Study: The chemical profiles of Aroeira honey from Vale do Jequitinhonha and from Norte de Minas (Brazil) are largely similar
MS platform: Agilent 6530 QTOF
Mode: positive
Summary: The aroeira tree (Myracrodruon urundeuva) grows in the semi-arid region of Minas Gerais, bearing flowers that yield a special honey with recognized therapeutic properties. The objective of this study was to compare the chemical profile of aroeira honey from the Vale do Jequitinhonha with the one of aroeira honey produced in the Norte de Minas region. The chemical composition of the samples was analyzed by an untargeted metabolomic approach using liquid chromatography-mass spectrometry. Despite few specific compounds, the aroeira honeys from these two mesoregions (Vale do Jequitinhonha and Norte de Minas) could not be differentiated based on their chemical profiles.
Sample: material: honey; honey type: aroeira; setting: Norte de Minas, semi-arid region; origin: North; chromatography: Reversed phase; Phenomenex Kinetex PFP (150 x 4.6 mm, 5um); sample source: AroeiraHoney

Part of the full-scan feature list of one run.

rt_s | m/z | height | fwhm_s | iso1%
725 | 110.975 | 1.2e3 | 5 | -
725 | 135.080 | 1.1e3 | 5 | -
726 | 185.116 | 5.5e3 | 4 | 17
726 | 185.043 | 2.6e3 | 5 | -
726 | 127.039 | 2.4e3 | 5 | -
726 | 159.084 | 1.8e3 | 5 | -
726 | 145.050 | 1.4e3 | 5 | -
726 | 112.007 | 1.3e3 | 5 | -
726 | 223.093 | 1.3e3 | 3 | -
726 | 128.143 | 1.2e3 | 4 | -
726 | 167.108 | 1.1e3 | 4 | -
726 | 148.113 | 1.1e3 | 5 | -
726 | 377.111 | 3.9e3 | 6 | -
726 | 347.084 | 3.0e3 | 5 | 34
726 | 351.095 | 2.5e3 | 6 | -
726 | 367.066 | 2.0e3 | 6 | -
726 | 241.944 | 1.5e3 | 5 | -
726 | 136.931 | 1.4e3 | 5 | -
726 | 315.157 | 1.2e3 | 3 | -
726 | 319.114 | 1.1e3 | 6 | -
726 | 175.085 | 1.1e3 | 4 | -
726 | 195.140 | 1.1e3 | 4 | -
727 | 302.145 | 2.9e3 | 5 | -
727 | 151.035 | 2.8e3 | 6 | -
727 | 160.077 | 2.7e3 | 4 | -
727 | 158.154 | 2.4e3 | 6 | -
727 | 371.167 | 2.3e3 | 5 | -
727 | 325.104 | 1.5e3 | 4 | -
727 | 223.131 | 1.4e3 | 5 | -
727 | 130.123 | 1.3e3 | 5 | -
727 | 108.081 | 1.1e3 | 5 | -
727 | 179.070 | 1.1e3 | 5 | -
727 | 144.174 | 1.1e3 | 5 | -
728 | 347.120 | 4.2e3 | 5 | -
728 | 242.944 | 4.1e3 | 6 | -
728 | 413.266 | 3.0e3 | 6 | -
728 | 130.159 | 3.0e3 | 6 | -
728 | 367.166 | 2.1e3 | 5 | -
728 | 102.129 | 1.7e3 | 6 | -
728 | 100.958 | 1.6e3 | 6 | -
728 | 455.184 | 1.2e3 | 5 | -
728 | 297.239 | 1.2e3 | 4 | -
728 | 453.783 | 1.2e3 | 3 | -
729 | 113.964 | 2.7e3 | 7 | -
